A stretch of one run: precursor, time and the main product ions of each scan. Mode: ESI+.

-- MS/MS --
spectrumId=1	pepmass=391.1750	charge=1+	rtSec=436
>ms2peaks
83.050;10
107.086;9
157.101;9
183.117;10
201.092;9
211.112;10
213.128;9
215.106;9
225.093;9
225.127;10
229.123;11
239.108;10
243.139;12
253.123;16
257.117;12
267.138;14
271.133;16
285.148;13
295.133;9
299.127;13
313.143;20
327.159;9
331.155;15
341.138;10
345.170;14
359.149;17
373.164;15
391.173;100

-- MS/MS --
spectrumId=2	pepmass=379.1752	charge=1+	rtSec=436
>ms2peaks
107.086;13
119.086;15
157.101;13
171.117;14
173.096;15
187.112;13
199.113;15
213.092;13
213.128;15
227.107;20
241.086;13
241.122;20
245.117;17
255.137;19
259.096;13
259.133;14
273.117;17
273.145;19
283.132;18
287.127;18
301.143;30
315.159;16
319.154;21
329.138;17
333.169;19
347.151;20
361.164;24
379.173;100

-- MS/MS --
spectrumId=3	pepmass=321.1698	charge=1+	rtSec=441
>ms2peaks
111.081;21
139.076;33
145.101;20
157.101;17
159.117;17
171.117;17
173.096;27
187.076;18
187.112;25
201.091;32
201.128;24
215.107;26
215.143;18
219.101;16
229.087;22
229.122;28
233.116;18
243.102;20
243.138;32
257.154;18
261.112;33
261.148;28
271.133;19
275.164;27
289.107;16
289.144;27
303.159;32
321.169;100

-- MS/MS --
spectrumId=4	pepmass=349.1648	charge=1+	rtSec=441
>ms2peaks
157.101;13
159.081;12
159.117;13
173.096;13
183.117;14
187.112;14
201.092;14
201.127;13
211.112;13
215.107;17
225.127;15
229.086;15
229.122;22
243.101;13
243.138;22
257.117;19
257.155;14
271.133;23
275.128;12
285.148;16
289.108;15
289.143;26
299.127;13
303.159;24
317.139;17
331.153;23
331.190;12
349.163;100

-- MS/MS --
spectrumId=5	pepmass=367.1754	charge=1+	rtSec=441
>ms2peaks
107.086;26
109.066;23
133.101;22
159.081;26
173.096;28
187.111;29
201.092;34
201.128;25
205.122;22
215.106;27
219.100;22
229.086;26
229.122;40
243.102;28
243.138;39
247.133;27
257.117;26
261.109;25
271.133;35
275.091;24
275.126;31
289.143;47
303.159;24
307.156;25
317.138;25
335.148;37
349.167;29
367.173;100

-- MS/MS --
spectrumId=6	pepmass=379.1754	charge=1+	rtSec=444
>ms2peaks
119.085;12
157.101;10
171.117;11
173.096;14
199.112;16
213.127;11
227.107;17
231.102;13
241.123;13
245.117;12
255.101;12
255.138;14
259.096;12
259.133;12
269.117;11
273.111;13
273.148;15
283.133;15
287.128;15
301.143;23
315.159;11
319.118;13
319.155;19
329.138;11
333.170;11
347.149;14
361.164;16
379.174;100

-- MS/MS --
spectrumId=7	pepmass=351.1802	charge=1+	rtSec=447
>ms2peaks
95.086;13
107.086;13
145.101;14
173.096;13
185.096;16
187.112;14
191.069;15
199.111;15
203.107;17
213.091;20
217.086;18
217.122;17
231.102;22
231.138;16
245.117;23
259.096;20
259.133;19
273.112;18
273.148;24
287.164;15
291.122;18
291.159;14
301.144;13
305.174;16
319.121;17
319.152;15
333.169;18
351.178;100

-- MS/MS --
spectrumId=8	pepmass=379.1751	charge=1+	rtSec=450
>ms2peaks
135.080;5
159.117;6
171.117;6
189.090;6
199.112;6
203.107;6
213.127;6
217.122;5
227.107;8
231.102;6
241.122;11
245.117;6
255.139;6
259.095;6
259.133;8
269.117;6
273.147;6
283.133;6
287.091;6
287.127;8
301.143;13
319.116;5
319.154;9
329.138;7
333.170;8
347.149;10
361.164;7
379.173;100

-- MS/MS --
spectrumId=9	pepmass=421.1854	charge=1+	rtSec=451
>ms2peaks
97.065;8
105.070;8
107.050;10
109.065;9
119.086;10
133.101;8
157.101;8
171.080;10
171.117;8
173.096;8
197.097;16
211.112;9
213.127;8
255.139;8
269.119;10
283.132;11
297.148;8
301.142;8
311.127;13
315.159;9
325.143;8
329.138;9
343.154;12
361.165;12
371.148;10
389.162;12
403.174;14
421.183;100

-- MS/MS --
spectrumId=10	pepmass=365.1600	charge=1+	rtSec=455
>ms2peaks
93.070;10
109.065;12
147.080;11
157.101;14
173.096;12
185.096;11
199.112;16
201.128;11
203.107;13
213.127;11
217.122;12
227.107;20
231.101;14
231.138;11
241.122;15
245.117;21
259.133;21
269.119;12
269.152;11
273.112;18
287.128;20
287.164;12
301.143;10
305.139;16
315.159;11
333.133;15
347.148;15
365.157;100

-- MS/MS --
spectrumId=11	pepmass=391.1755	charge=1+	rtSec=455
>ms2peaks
107.086;7
109.065;7
159.080;8
171.117;7
189.091;7
197.097;7
211.113;8
215.108;7
225.128;8
229.122;8
243.102;7
253.123;9
257.153;8
267.138;10
271.133;13
285.148;13
299.128;10
299.164;8
303.159;7
313.143;16
317.139;7
331.154;13
341.139;8
345.170;12
359.151;13
373.163;13
373.208;8
391.173;100

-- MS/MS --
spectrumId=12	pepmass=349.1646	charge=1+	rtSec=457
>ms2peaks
107.086;14
119.086;12
145.101;14
157.101;12
159.080;12
159.117;12
173.096;15
183.117;13
187.112;13
201.091;12
211.112;16
215.107;17
217.122;12
225.128;14
229.086;14
229.122;27
243.101;18
243.138;27
257.117;14
257.153;15
271.133;25
285.148;13
289.144;23
303.159;20
317.138;22
331.153;20
331.190;14
349.163;100

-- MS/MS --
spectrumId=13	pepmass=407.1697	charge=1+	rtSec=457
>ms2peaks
83.050;8
107.086;8
109.065;7
121.101;6
133.101;7
173.096;8
199.112;9
213.091;6
227.107;10
241.122;10
255.101;9
255.139;7
269.118;10
269.153;7
287.128;8
297.112;8
301.144;9
311.128;7
315.122;12
315.159;7
329.138;12
329.174;7
347.148;13
371.189;7
375.143;11
389.154;8
389.204;8
407.167;100

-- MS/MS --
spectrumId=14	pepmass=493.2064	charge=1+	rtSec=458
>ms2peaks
81.070;7
83.050;8
86.097;16
93.070;6
95.050;6
95.086;6
99.045;6
107.086;7
109.065;5
119.086;8
121.101;6
123.081;7
133.101;7
135.081;6
147.081;6
151.075;6
157.101;6
161.097;6
175.076;7
177.091;6
185.129;11
193.085;6
203.107;6
217.155;7
337.142;6
415.174;6
461.185;11
493.207;100

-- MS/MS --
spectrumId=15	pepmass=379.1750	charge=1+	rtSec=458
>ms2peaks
107.086;5
119.086;5
157.101;6
171.117;7
173.096;6
187.112;5
199.112;5
213.128;7
217.122;5
227.106;8
231.101;6
241.122;8
245.117;6
255.138;5
259.132;7
269.117;5
273.112;5
273.147;7
283.132;7
287.127;9
301.143;9
315.159;5
319.154;9
329.138;10
333.169;7
347.149;9
361.162;7
379.172;100

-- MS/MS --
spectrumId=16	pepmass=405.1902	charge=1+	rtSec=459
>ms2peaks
95.050;10
135.080;10
157.101;10
173.096;12
187.112;9
211.112;12
213.091;10
215.107;10
225.091;11
257.117;12
267.102;9
267.137;14
281.154;10
285.149;12
295.133;11
299.128;12
299.164;11
309.148;12
313.143;12
327.121;9
327.159;20
345.131;14
345.170;21
355.154;10
359.186;13
373.167;16
387.181;18
405.189;100

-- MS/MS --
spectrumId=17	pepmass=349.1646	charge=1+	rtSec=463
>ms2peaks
107.086;11
157.101;11
159.117;12
171.117;12
173.096;11
183.117;10
187.112;12
201.092;13
201.128;10
211.112;11
215.107;16
225.128;11
229.086;12
229.122;20
243.103;11
243.138;22
257.116;17
257.154;11
271.133;28
275.128;12
285.148;13
289.108;11
289.143;23
303.159;17
317.138;18
331.154;20
331.190;16
349.163;100

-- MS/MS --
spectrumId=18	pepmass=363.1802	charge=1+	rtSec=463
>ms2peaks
83.050;14
157.102;12
171.117;12
173.096;13
187.112;12
211.112;13
215.107;17
225.128;15
229.122;12
239.143;13
243.101;18
243.138;20
257.116;16
257.154;20
267.138;12
271.098;12
271.133;20
285.112;14
285.148;26
299.164;16
303.123;14
303.159;23
313.143;13
317.175;15
327.159;14
331.154;21
345.170;22
363.179;100

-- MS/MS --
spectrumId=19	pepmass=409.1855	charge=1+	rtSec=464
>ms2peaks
83.050;65
107.086;62
109.065;72
123.081;56
135.081;52
173.096;63
187.112;55
197.096;52
201.091;53
215.107;55
225.127;55
227.107;57
229.085;51
229.122;70
243.137;83
253.123;77
257.117;79
271.100;61
271.131;84
285.112;52
285.149;69
299.128;100
313.143;65
317.139;74
331.154;98
349.165;69
359.150;73
377.162;61

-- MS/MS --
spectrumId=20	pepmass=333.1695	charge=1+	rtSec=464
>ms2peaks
119.086;13
157.101;15
171.117;14
185.096;15
185.132;16
187.112;14
199.112;16
213.091;22
213.127;20
227.107;20
227.143;20
231.138;13
234.121;23
241.086;14
241.122;16
245.116;15
245.153;14
255.101;14
255.138;22
259.132;17
269.153;16
273.113;23
273.148;32
287.164;25
301.107;12
301.143;20
315.159;31
333.169;100

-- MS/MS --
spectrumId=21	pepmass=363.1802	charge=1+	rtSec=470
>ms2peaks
159.117;12
171.117;13
173.097;13
183.116;12
187.112;13
201.091;13
215.107;16
225.091;13
225.127;16
229.122;14
243.101;18
243.138;18
257.117;15
257.154;21
271.098;14
271.132;15
285.112;13
285.148;28
289.143;14
299.164;13
303.123;14
303.159;25
313.143;14
317.175;19
331.118;14
331.154;19
345.169;25
363.179;100

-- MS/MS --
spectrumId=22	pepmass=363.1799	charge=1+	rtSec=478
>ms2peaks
107.086;8
145.101;9
157.101;8
173.096;9
197.097;8
197.133;9
211.111;8
215.106;13
225.128;9
229.086;8
229.122;10
243.101;10
243.138;13
257.116;9
257.153;12
271.098;8
271.132;12
285.113;9
285.148;19
289.143;9
299.164;11
303.123;9
303.159;14
313.143;9
317.175;11
331.154;13
345.170;18
363.179;100

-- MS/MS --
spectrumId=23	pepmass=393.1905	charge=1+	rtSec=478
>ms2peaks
81.070;8
107.086;8
109.065;7
121.102;7
173.096;8
187.112;8
199.112;8
213.091;7
213.127;7
227.106;7
241.123;8
255.103;7
255.137;9
273.112;9
273.149;9
283.132;8
287.128;7
287.164;8
301.143;9
315.159;13
333.133;8
333.170;8
343.154;8
347.185;8
361.130;7
361.165;10
375.180;8
393.189;100

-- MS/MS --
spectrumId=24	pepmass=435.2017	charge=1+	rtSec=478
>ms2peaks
83.050;60
93.070;56
95.086;61
105.070;56
107.086;68
109.065;55
119.086;65
123.081;65
135.080;61
157.101;56
173.096;59
213.091;58
215.106;57
225.127;54
227.107;59
241.122;64
297.112;70
297.148;82
311.164;63
315.158;59
325.143;56
329.138;60
339.158;55
343.153;67
357.169;97
403.135;59
403.181;91
417.188;100

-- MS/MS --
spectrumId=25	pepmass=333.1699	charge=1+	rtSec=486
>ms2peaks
107.086;16
119.086;14
157.101;16
159.080;14
171.117;17
173.096;15
185.096;18
185.132;16
199.112;20
213.091;17
213.127;25
217.122;14
227.107;17
227.143;20
231.138;14
241.122;22
245.153;14
255.102;13
255.138;30
259.133;20
269.153;16
273.112;24
273.148;35
287.164;28
301.108;16
301.143;20
315.159;26
333.168;100

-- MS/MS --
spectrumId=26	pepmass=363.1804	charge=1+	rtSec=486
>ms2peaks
107.086;14
119.086;14
157.101;13
161.096;14
171.117;14
173.096;15
187.112;14
215.105;13
225.128;15
229.122;20
239.143;14
243.101;16
243.137;22
257.118;17
257.153;23
267.138;13
271.133;21
271.169;13
285.112;14
285.148;26
299.164;16
303.123;15
303.159;25
313.143;17
317.174;17
331.157;19
345.169;21
363.179;100

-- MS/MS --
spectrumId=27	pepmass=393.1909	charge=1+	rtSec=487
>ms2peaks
107.086;15
109.065;12
119.086;12
157.101;12
173.096;12
199.111;15
213.092;12
213.127;16
227.107;13
241.123;16
245.117;14
255.138;20
259.133;13
269.117;15
273.148;18
283.133;16
287.128;13
297.148;15
301.143;20
315.122;12
315.159;27
333.138;13
333.170;18
343.154;18
361.123;12
361.166;17
375.181;16
393.189;100

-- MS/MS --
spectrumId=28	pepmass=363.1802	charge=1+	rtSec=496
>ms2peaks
107.086;10
109.065;10
119.086;10
145.102;8
157.101;9
173.096;10
183.117;11
187.112;10
211.113;10
215.107;12
225.127;13
229.122;12
239.108;8
239.143;9
243.138;14
257.118;10
257.153;13
267.138;9
271.133;13
285.148;19
299.164;9
303.122;10
303.159;18
313.143;9
317.175;14
331.154;17
345.169;16
363.178;100

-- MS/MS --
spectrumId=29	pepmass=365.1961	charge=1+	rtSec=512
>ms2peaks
83.050;16
107.086;19
119.086;20
123.081;17
145.101;16
151.075;17
157.101;17
185.096;20
199.112;19
203.107;16
217.122;18
227.108;21
231.101;16
245.116;23
245.154;16
255.138;19
259.132;19
269.153;16
273.114;21
273.146;22
287.127;22
287.164;22
305.139;18
315.159;19
333.132;17
333.169;25
347.185;19
365.194;100

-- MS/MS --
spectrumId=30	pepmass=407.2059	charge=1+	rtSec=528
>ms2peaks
81.070;13
93.070;11
95.086;11
107.086;13
109.065;11
109.101;11
119.086;11
121.101;11
123.081;10
133.102;10
135.081;10
145.102;11
173.096;10
187.112;9
199.112;9
227.107;11
241.123;11
255.103;11
255.137;15
264.269;22
269.154;11
297.148;15
301.143;10
315.159;13
329.174;14
347.147;10
357.169;10
407.204;100

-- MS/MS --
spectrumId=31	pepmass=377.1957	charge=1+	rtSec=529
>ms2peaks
81.070;12
93.070;10
95.086;11
107.086;12
119.086;13
157.101;11
171.117;10
173.096;11
199.112;11
211.112;11
215.107;12
229.122;11
239.108;11
239.143;11
243.138;14
257.153;11
271.169;12
285.112;11
285.148;13
299.128;12
299.164;21
317.138;13
317.175;15
327.159;15
331.191;10
345.170;19
359.185;13
377.195;100

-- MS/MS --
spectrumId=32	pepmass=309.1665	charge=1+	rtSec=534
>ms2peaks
57.071;8
69.070;5
81.070;5
93.070;5
95.086;6
107.086;6
109.065;5
109.101;5
119.086;7
121.101;6
123.081;6
133.102;7
145.101;5
147.117;6
157.102;6
161.096;5
171.116;6
189.091;6
189.128;7
203.107;6
207.100;5
217.122;7
231.138;8
249.147;12
277.143;8
277.180;5
291.195;5
309.167;100

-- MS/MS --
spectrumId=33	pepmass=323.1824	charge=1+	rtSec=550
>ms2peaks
57.071;3
81.070;5
95.086;5
107.086;5
109.065;3
109.102;4
119.085;5
121.101;5
133.102;3
137.096;3
143.086;3
145.102;3
147.117;3
157.102;3
161.096;4
171.116;3
175.112;3
185.096;3
189.091;4
203.107;5
203.143;3
217.123;3
231.102;4
231.138;4
245.153;4
263.166;4
291.159;4
323.184;100

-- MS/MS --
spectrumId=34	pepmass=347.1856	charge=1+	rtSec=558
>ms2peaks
81.070;8
95.086;8
105.070;7
107.086;9
119.086;9
121.101;9
133.101;8
145.101;7
157.101;7
159.117;6
171.117;8
173.097;7
185.133;8
213.128;9
227.107;9
227.143;11
241.122;8
241.158;7
255.138;9
269.153;9
273.147;8
287.128;9
287.164;15
301.180;7
315.158;11
315.195;13
329.174;11
347.183;100

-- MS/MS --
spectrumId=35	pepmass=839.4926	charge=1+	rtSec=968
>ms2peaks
69.969;3
90.977;4
158.964;5
226.952;17
270.986;12
288.997;3
301.213;6
313.274;3
329.028;16
362.927;5
430.916;4
578.523;3
583.253;55
839.492;100

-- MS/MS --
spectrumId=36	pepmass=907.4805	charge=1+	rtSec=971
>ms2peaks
158.964;5
226.952;15
270.986;6
301.211;5
329.028;9
362.925;4
430.914;4
583.253;44
839.492;100

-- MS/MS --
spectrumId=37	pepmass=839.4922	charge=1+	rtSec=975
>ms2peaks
90.977;3
158.964;4
226.951;10
270.986;12
288.996;3
301.211;6
313.274;3
314.278;3
329.028;16
362.926;3
583.253;63
839.492;100

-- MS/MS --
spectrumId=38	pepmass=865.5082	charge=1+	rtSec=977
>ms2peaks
270.986;10
301.212;4
327.229;3
329.028;12
583.253;36
609.267;20
865.508;100

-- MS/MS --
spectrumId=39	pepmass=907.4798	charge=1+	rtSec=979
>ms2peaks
158.964;5
226.951;15
270.986;8
329.028;9
583.253;42
839.492;100

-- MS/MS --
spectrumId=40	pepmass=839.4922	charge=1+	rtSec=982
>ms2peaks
90.977;3
158.964;4
226.952;12
270.986;9
288.996;2
301.211;5
314.277;2
329.028;13
339.291;2
362.927;4
430.914;3
578.521;3
583.253;50
839.492;100

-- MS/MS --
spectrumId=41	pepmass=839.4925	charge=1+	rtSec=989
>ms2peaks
90.977;4
158.964;5
226.951;15
270.986;10
301.211;5
329.028;14
362.926;3
430.913;2
583.252;52
839.492;100

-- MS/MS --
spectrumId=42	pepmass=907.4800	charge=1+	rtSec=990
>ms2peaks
90.977;6
158.964;8
226.951;20
270.985;8
301.213;4
329.027;8
362.925;5
583.253;37
839.492;100

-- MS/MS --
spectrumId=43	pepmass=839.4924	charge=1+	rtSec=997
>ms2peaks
90.977;3
158.964;4
226.951;12
270.985;9
288.997;3
301.211;5
329.028;15
362.927;3
583.252;53
839.492;100

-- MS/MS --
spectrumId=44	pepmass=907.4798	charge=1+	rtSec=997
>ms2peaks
158.964;5
226.951;15
270.985;6
329.028;7
583.252;37
839.492;100

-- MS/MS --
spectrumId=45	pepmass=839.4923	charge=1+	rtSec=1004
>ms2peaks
90.977;3
158.964;5
226.951;16
270.986;11
288.996;3
301.211;6
313.273;2
329.028;14
362.926;4
430.914;3
583.252;52
839.492;100

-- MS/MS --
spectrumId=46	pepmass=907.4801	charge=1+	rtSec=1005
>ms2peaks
158.964;6
226.951;17
270.986;7
301.210;5
329.027;8
362.927;5
583.252;45
839.492;100

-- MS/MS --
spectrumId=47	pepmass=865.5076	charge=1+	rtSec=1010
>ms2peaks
112.960;1
270.986;9
288.996;2
301.212;2
327.228;3
329.028;15
583.253;33
609.268;18
834.290;1
865.507;100

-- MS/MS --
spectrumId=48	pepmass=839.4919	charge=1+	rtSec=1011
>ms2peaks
90.977;3
158.964;5
226.951;12
270.986;10
301.212;5
329.028;13
362.925;3
430.913;3
583.253;53
839.492;100

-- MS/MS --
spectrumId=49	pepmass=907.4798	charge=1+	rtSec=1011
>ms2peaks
158.964;6
226.951;16
270.985;7
301.211;4
329.028;9
430.914;4
583.252;42
839.492;100

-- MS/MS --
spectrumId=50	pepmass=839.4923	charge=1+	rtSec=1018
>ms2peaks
90.977;2
158.964;4
226.951;10
270.986;10
288.997;2
301.212;5
329.028;12
362.926;3
430.913;2
578.523;2
583.252;54
839.492;100

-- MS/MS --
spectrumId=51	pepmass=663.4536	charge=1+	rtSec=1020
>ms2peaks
55.030;6
57.071;11
327.078;15
383.141;34
439.203;58
495.265;100
551.328;45
607.391;28
663.456;9

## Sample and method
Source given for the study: dissolved organic matter
Mass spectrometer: Q Exactive Plus
Preparation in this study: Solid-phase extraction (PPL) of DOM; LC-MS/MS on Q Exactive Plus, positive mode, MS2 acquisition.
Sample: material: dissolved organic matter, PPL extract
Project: NIOZ data for DOM interlaboratory study
MassIVE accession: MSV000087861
